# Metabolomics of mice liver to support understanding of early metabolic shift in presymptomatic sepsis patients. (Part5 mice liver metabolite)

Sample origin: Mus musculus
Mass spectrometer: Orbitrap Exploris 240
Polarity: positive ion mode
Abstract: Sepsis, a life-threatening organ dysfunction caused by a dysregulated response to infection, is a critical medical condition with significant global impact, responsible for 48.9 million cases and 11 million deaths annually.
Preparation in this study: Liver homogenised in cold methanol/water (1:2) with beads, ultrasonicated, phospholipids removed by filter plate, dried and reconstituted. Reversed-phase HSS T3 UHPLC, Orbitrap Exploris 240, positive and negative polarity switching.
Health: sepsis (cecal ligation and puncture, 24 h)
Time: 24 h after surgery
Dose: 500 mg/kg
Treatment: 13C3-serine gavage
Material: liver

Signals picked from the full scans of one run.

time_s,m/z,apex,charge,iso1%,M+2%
680,694.496,1.8e5,1,42,-
680,601.373,1.1e5,-,-,-
680,349.237,1.6e5,-,-,-
680,600.368,1.5e5,-,-,-
682,572.371,1.9e5,-,-,-
684,790.589,1.7e5,-,-,-
684,746.563,2.8e5,1,40,-
685,289.274,2.2e5,-,-,-
687,702.536,4.8e5,1,38,-
688,377.266,5.4e5,1,27,-
688,355.284,3.9e5,1,31,-
688,337.273,1.6e5,-,-,-
688,263.237,1.5e5,-,-,-
689,658.510,6.2e5,1,38,-
690,553.407,5.0e5,1,41,-
690,548.452,2.1e5,-,-,-
690,513.415,1.6e5,-,-,-
691,614.484,8.3e5,1,35,11
693,570.458,9.2e5,1,33,7
694,526.431,9.3e5,-,-,-
695,699.267,2.9e5,-,-,-
696,522.355,4.5e5,1,30,-
697,527.435,3.0e5,-,-,-
697,482.405,8.5e5,1,30,-
698,371.363,2.7e5,-,-,-
699,438.379,5.9e5,-,-,-
699,87.084,2.3e5,-,-,-
699,377.326,1.5e5,-,-,-
699,255.232,4.7e5,1,16,-
699,339.251,2.2e5,-,-,-
699,237.221,1.5e5,-,-,-
699,277.214,1.3e5,-,-,-
699,790.589,1.2e5,-,-,-
700,272.258,1.9e5,-,-,-
701,315.253,4.7e5,1,21,-
701,449.360,1.1e5,-,-,-
702,548.371,1.5e5,-,-,-
703,427.378,2.4e5,-,-,-
703,393.298,2.6e5,-,-,-
704,340.358,2.0e5,-,-,-
705,371.316,1.2e6,1,23,-
705,294.920,8.3e5,-,-,-
705,470.812,7.6e5,-,-,-
705,507.793,6.1e5,-,-,-
705,521.773,4.9e5,-,-,-
705,661.312,2.7e5,-,-,-
705,270.315,1.6e5,-,-,-
705,537.149,1.4e5,-,-,-
706,554.176,6.1e5,1,53,36
706,371.101,4.4e5,1,31,15
707,659.513,2.2e5,-,-,-
708,311.164,1.3e5,-,-,-
709,615.487,2.8e5,-,-,-
709,369.384,2.2e5,-,-,-
711,430.389,8.5e5,1,24,-
713,571.461,2.8e5,-,-,-
714,526.431,9.1e5,1,30,-
715,686.505,1.7e5,-,-,-
715,377.229,2.2e5,-,-,-
716,87.083,2.1e5,-,-,-
716,270.279,1.7e5,-,-,-
716,348.274,1.2e5,-,-,-
717,483.408,2.4e5,1,26,-
718,642.479,2.7e5,1,35,-
718,87.077,2.0e5,-,-,-
719,760.586,1.3e5,-,-,-
720,300.290,4.0e5,1,17,-
720,388.394,2.2e5,-,-,-
720,394.353,2.6e5,-,-,-
721,598.453,3.1e5,1,34,-
722,533.280,1.7e5,-,-,-
726,554.428,3.0e5,-,-,-
727,388.342,1.4e5,-,-,-
729,702.536,1.5e5,-,-,-
730,510.400,2.8e5,1,32,-
732,278.245,8.9e5,1,17,-
732,658.510,2.0e5,-,-,-
733,614.484,2.2e5,1,48,-
733,466.374,2.0e5,-,-,-
733,344.316,1.7e5,-,-,-
736,570.458,2.8e5,1,41,-
736,297.279,1.9e5,-,-,-
736,337.272,1.2e5,-,-,-
739,642.479,1.8e5,-,-,-
740,526.431,2.6e5,1,32,-
740,760.462,1.1e5,-,-,-
741,479.371,3.4e5,1,33,-
742,598.453,2.1e5,1,43,-
742,422.348,1.2e5,-,-,-
743,482.405,3.1e5,1,21,-
744,385.379,1.9e5,-,-,-
744,438.379,3.1e5,-,-,-
744,369.240,2.6e5,-,-,-
744,439.379,2.5e5,-,-,-
745,331.284,1.2e6,1,20,-
745,313.274,1.1e6,1,20,-
745,289.274,3.0e5,-,-,-
746,427.303,2.6e5,-,-,-
746,394.353,2.3e5,-,-,-
747,554.428,2.5e5,1,33,-
748,333.300,2.3e5,-,-,-
748,350.327,1.6e5,-,-,-
749,348.275,2.5e5,-,-,-
751,510.400,2.1e5,-,-,-
755,716.552,1.2e5,-,-,-
757,466.374,1.4e5,-,-,-
761,485.811,9.3e5,-,-,-
761,503.822,3.3e5,-,-,-
761,672.526,2.0e5,-,-,-
763,628.499,3.0e5,1,39,-
767,584.473,3.9e5,1,37,-
767,285.221,1.3e5,-,-,-
769,540.447,4.1e5,1,40,-
772,475.449,2.4e5,-,-,-
772,494.173,1.3e5,-,-,-
772,496.421,4.6e5,1,28,-
773,732.553,1.2e5,-,-,-
774,452.394,3.4e5,-,-,-
775,282.279,1.2e6,1,20,-
775,304.261,3.0e5,-,-,-
778,408.368,1.7e5,-,-,-
778,672.526,1.3e5,-,-,-
779,115.075,1.2e5,-,-,-
780,485.811,1.1e6,-,-,-
780,503.822,6.0e5,-,-,-
780,181.987,1.2e5,-,-,-
780,239.237,1.3e6,1,17,-
780,362.326,9.6e5,1,24,-
780,691.529,4.6e5,1,51,-
780,257.247,3.5e5,-,-,-
780,431.209,3.0e5,-,-,-
780,373.311,2.8e5,-,-,-
780,628.500,1.9e5,-,-,-
780,387.326,1.4e5,-,-,-
780,690.533,1.2e5,-,-,-
781,374.307,9.9e5,1,19,-
781,686.576,4.1e5,1,37,-
781,357.280,4.0e5,-,-,-
781,379.262,3.6e5,1,21,-
781,71.086,2.6e5,-,-,-
781,393.278,2.0e5,-,-,-
781,75.950,1.9e5,-,-,-
781,709.541,1.6e5,-,-,-
781,453.190,1.5e5,-,-,-
781,371.296,1.5e5,-,-,-
781,397.273,1.3e5,-,-,-
782,388.323,4.5e5,1,27,-
782,85.101,1.4e5,-,-,-
782,271.263,1.3e5,-,-,-
783,584.473,2.4e5,1,33,-
784,270.279,1.6e5,-,-,-
784,806.569,1.5e5,1,69,-
784,395.237,1.3e5,-,-,-
788,379.282,2.2e5,-,-,-
788,357.300,1.7e5,-,-,-
790,672.525,1.4e5,-,-,-
792,628.499,2.0e5,1,38,-
793,452.395,2.5e5,-,-,-
795,507.794,7.7e5,-,-,-
795,521.773,6.3e5,-,-,-
795,481.818,4.7e5,-,-,-
795,584.473,2.4e5,1,41,-
799,540.447,2.5e5,1,37,-
802,496.421,2.6e5,-,-,-
803,351.229,2.5e5,1,25,-
807,452.394,2.1e5,-,-,-
810,568.442,1.3e5,-,-,-
811,427.392,1.6e5,-,-,-
814,303.289,1.4e5,-,-,-
814,87.084,2.0e5,-,-,-
814,524.415,1.2e5,-,-,-
816,322.274,1.3e5,-,-,-
823,366.373,2.3e5,-,-,-
824,524.371,4.3e5,1,33,-
826,379.282,1.6e5,-,-,-
828,470.812,1.4e6,-,-,-
828,483.816,1.3e6,-,-,-
828,489.806,5.2e5,-,-,-
828,507.793,4.3e5,-,-,-
828,521.773,4.2e5,-,-,-
828,149.961,3.8e5,-,-,-
828,148.977,3.4e5,-,-,-
828,181.987,2.7e5,-,-,-
828,628.499,1.8e5,-,-,-
828,502.839,1.7e5,-,-,-
828,340.394,1.3e5,-,-,-
829,281.246,1.2e5,-,-,-
830,584.473,2.2e5,1,46,-
833,503.822,3.8e5,-,-,-
835,540.447,2.6e5,1,32,-
839,496.421,2.8e5,1,34,-
843,452.395,2.8e5,-,-,-
844,303.289,2.9e5,-,-,-
845,654.259,5.7e5,1,30,-
845,632.277,2.3e5,-,-,-
845,408.368,2.3e5,-,-,-
847,670.233,2.6e5,-,-,-
847,364.342,1.6e5,-,-,-
848,347.316,1.3e5,-,-,-
849,297.279,1.8e5,-,-,-
